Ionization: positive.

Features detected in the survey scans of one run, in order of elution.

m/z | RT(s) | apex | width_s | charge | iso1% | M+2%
466.187 | 160 | 4.1e0 | 4 | - | - | -
111.988 | 161 | 1.2e1 | 5 | - | - | -
142.966 | 161 | 9.1e0 | 3 | - | - | -
100.506 | 161 | 6.9e0 | 3 | - | - | -
156.972 | 162 | 1.1e1 | 4 | - | - | -
159.962 | 162 | 9.1e0 | 5 | - | - | -
185.000 | 162 | 7.1e0 | 4 | - | - | -
112.014 | 162 | 7.1e0 | 6 | - | - | -
149.023 | 162 | 6.1e0 | 2 | - | - | -
202.113 | 162 | 3.2e1 | 4 | - | - | -
102.016 | 162 | 5.5e0 | 4 | - | - | -
129.960 | 162 | 4.1e0 | 8 | - | - | -
422.154 | 163 | 1.1e1 | 5 | - | - | -
251.062 | 164 | 4.1e0 | 7 | - | - | -
331.195 | 165 | 1.3e1 | 5 | - | - | -
177.055 | 165 | 1.0e1 | 6 | - | - | -
100.510 | 166 | 1.2e1 | 2 | - | - | -
137.965 | 166 | 3.0e0 | 9 | - | - | -
404.154 | 166 | 4.2e1 | 7 | - | - | -
112.077 | 166 | 1.0e1 | 5 | - | - | -
149.031 | 166 | 4.1e0 | 5 | - | - | -
128.954 | 168 | 4.6e1 | 62 | - | - | -
110.019 | 168 | 1.1e1 | 5 | - | - | -
112.013 | 168 | 9.0e0 | 3 | - | - | -
156.066 | 169 | 9.2e0 | 3 | - | - | -
182.991 | 169 | 7.5e0 | 8 | - | - | -
187.965 | 169 | 4.1e0 | 2 | - | - | -
203.055 | 169 | 4.1e0 | 5 | - | - | -
111.022 | 170 | 2.4e1 | 9 | - | - | -
143.956 | 170 | 1.1e1 | 14 | - | - | -
219.053 | 171 | 4.5e1 | 7 | - | - | -
403.216 | 171 | 5.1e0 | 5 | - | - | -
477.205 | 171 | 4.1e0 | 4 | - | - | -
447.186 | 171 | 4.1e0 | 4 | - | - | -
115.966 | 171 | 1.1e1 | 8 | - | - | -
132.104 | 172 | 2.7e1 | 4 | - | - | -
189.127 | 172 | 3.2e1 | 4 | - | - | -
344.184 | 174 | 1.2e1 | 5 | - | - | -
396.017 | 174 | 5.1e0 | 5 | - | - | -
135.105 | 176 | 4.7e1 | 4 | - | - | -
